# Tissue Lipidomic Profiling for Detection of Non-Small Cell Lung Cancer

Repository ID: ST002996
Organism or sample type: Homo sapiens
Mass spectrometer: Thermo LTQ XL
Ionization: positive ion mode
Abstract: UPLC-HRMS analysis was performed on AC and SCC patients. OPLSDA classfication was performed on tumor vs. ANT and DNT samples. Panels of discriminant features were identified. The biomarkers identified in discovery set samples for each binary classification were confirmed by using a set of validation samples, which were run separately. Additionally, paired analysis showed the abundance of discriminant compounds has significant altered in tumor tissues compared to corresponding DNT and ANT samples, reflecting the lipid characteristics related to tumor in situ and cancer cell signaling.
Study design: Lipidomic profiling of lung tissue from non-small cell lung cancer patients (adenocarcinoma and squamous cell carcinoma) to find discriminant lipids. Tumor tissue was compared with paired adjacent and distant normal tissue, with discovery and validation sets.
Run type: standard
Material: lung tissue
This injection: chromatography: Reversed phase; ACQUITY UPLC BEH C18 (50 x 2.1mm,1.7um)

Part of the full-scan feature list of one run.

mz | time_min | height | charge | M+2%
698.6650 | 14.11 | 3.3e5 | 1 | -
648.6288 | 14.11 | 2.8e5 | - | -
121.1270 | 14.11 | 2.8e5 | - | -
684.6133 | 14.11 | 2.5e5 | - | -
614.5715 | 14.11 | 2.4e5 | - | -
568.5664 | 14.11 | 2.1e5 | - | -
781.6716 | 14.11 | 1.9e5 | - | -
473.2651 | 14.11 | 1.7e5 | - | -
664.6240 | 14.11 | 1.6e5 | - | -
720.6462 | 14.11 | 1.4e5 | - | -
195.1380 | 14.11 | 1.3e5 | - | -
443.4044 | 14.13 | 3.6e5 | - | -
745.5954 | 14.13 | 2.3e5 | - | -
399.0714 | 14.13 | 2.0e5 | - | -
439.0380 | 14.13 | 1.7e5 | - | -
327.0779 | 14.13 | 1.6e5 | - | -
283.2631 | 14.13 | 1.6e5 | - | -
773.6256 | 14.13 | 1.6e5 | - | -
111.0557 | 14.13 | 1.5e5 | - | -
617.5115 | 14.15 | 3.3e5 | - | -
796.6311 | 14.15 | 3.0e5 | - | -
643.5271 | 14.15 | 2.8e5 | - | -
441.2978 | 14.15 | 2.0e5 | - | -
279.2318 | 14.15 | 1.6e5 | - | -
204.1231 | 14.15 | 1.5e5 | - | -
174.1277 | 14.15 | 1.5e5 | - | -
283.2824 | 14.15 | 1.4e5 | - | -
158.0965 | 14.15 | 1.3e5 | - | -
636.5321 | 14.17 | 1.9e5 | - | -
132.1020 | 14.17 | 1.7e5 | - | -
812.6543 | 14.19 | 3.6e5 | 1 | -
760.2202 | 14.19 | 3.5e5 | - | -
587.5487 | 14.19 | 2.7e5 | - | -
300.2897 | 14.19 | 2.7e5 | - | -
694.5670 | 14.19 | 2.7e5 | - | -
414.2695 | 14.19 | 2.0e5 | - | -
526.4317 | 14.19 | 1.7e5 | - | -
406.2936 | 14.19 | 1.6e5 | - | -
136.0870 | 14.21 | 1.8e5 | - | -
689.5691 | 14.21 | 1.7e5 | - | -
